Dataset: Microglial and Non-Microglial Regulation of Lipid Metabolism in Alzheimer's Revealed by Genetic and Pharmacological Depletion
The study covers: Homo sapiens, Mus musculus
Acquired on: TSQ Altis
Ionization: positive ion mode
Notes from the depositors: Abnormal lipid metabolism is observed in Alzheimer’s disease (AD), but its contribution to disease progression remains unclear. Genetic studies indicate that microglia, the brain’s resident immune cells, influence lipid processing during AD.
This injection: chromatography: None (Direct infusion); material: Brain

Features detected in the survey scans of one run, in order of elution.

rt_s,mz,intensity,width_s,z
361,778.8,3.1e5,6,-
361,666.4,2.9e5,32,-
362,935.7,2.9e5,18,-
362,684.8,2.6e5,9,-
362,706.9,2.5e5,8,-
363,640.9,3.7e5,4,-
363,610.2,3.4e5,8,-
363,670.4,3.1e5,20,-
363,949.6,3.0e5,9,-
363,911.4,2.8e5,20,-
363,905.2,2.6e5,6,-
363,685.1,2.5e5,14,-
364,880.5,5.5e5,52,1
364,915.6,3.5e5,36,1
364,605.1,3.0e5,27,-
364,639.7,2.9e5,10,-
364,899.0,2.5e5,19,-
364,746.6,5.1e5,16,-
364,747.4,4.8e5,38,-
364,601.5,3.0e5,10,-
364,895.1,2.9e5,15,-
365,720.8,2.5e5,15,-
366,963.5,2.5e5,20,-
366,716.4,2.5e5,54,-
367,602.2,3.5e5,7,-
367,600.9,2.9e5,5,-
367,882.2,2.8e5,9,-
368,708.4,4.4e5,35,-
368,989.7,4.1e5,17,1
368,687.6,2.9e5,71,-
368,909.0,2.6e5,16,-
369,954.4,4.2e5,15,-
369,916.4,2.9e5,10,1
369,857.9,2.6e5,4,-
370,804.3,4.9e5,5,-
370,806.0,3.3e5,9,-
370,663.3,2.8e5,13,-
370,687.1,2.7e5,14,-
370,635.3,2.6e5,33,-
370,987.3,2.5e5,13,-
371,845.6,2.9e5,55,-
371,751.1,2.8e5,5,-
372,760.8,4.5e5,7,-
372,910.8,2.7e5,9,-
372,703.9,2.5e5,5,-
372,919.7,2.5e5,17,-
372,892.5,4.6e5,14,-
372,943.2,3.2e5,12,-
372,725.6,3.1e5,7,-
372,747.8,3.1e5,7,-
372,732.2,3.0e5,40,-
372,935.5,2.9e5,49,-
372,674.0,2.7e5,21,-
373,640.3,5.1e5,10,-
373,937.9,4.4e5,4,-
373,699.1,2.5e5,28,-
373,907.5,2.5e5,22,-
374,891.8,3.5e5,4,-
374,640.1,3.4e5,15,-
374,642.9,2.9e5,14,-
374,690.7,2.6e5,38,-
375,612.8,3.7e5,34,-
375,619.3,2.8e5,36,-
375,635.8,2.7e5,6,-
375,886.7,2.5e5,32,-
375,749.9,2.5e5,29,-
375,887.5,2.5e5,46,-
375,875.6,2.5e5,36,-
376,697.4,5.6e5,18,-
376,684.8,2.9e5,6,-
376,663.5,3.5e5,29,-
376,890.1,2.6e5,12,-
376,745.3,2.6e5,44,-
376,674.6,2.5e5,12,-
377,900.5,5.6e5,5,-
377,864.5,4.0e5,44,-
377,749.0,3.2e5,14,-
377,801.3,2.8e5,10,-
377,727.0,2.6e5,9,-
378,927.7,4.8e5,11,-
378,633.2,3.5e5,15,-
378,730.9,3.3e5,14,-
379,871.0,3.5e5,13,1
379,639.6,3.4e5,9,-
379,673.4,3.0e5,26,-
379,933.6,2.9e5,91,-
379,611.5,2.8e5,9,-
379,867.8,2.7e5,11,-
379,685.2,2.6e5,13,1
379,603.1,2.4e5,8,-
380,871.5,4.0e5,10,-
380,609.3,3.3e5,34,-
380,627.3,2.8e5,26,1
380,904.7,2.5e5,23,-
380,883.1,3.1e5,15,-
380,966.2,3.1e5,12,-
380,618.0,2.7e5,13,-
381,631.8,3.0e5,12,-
381,972.0,2.9e5,24,-
381,873.2,2.9e5,11,-
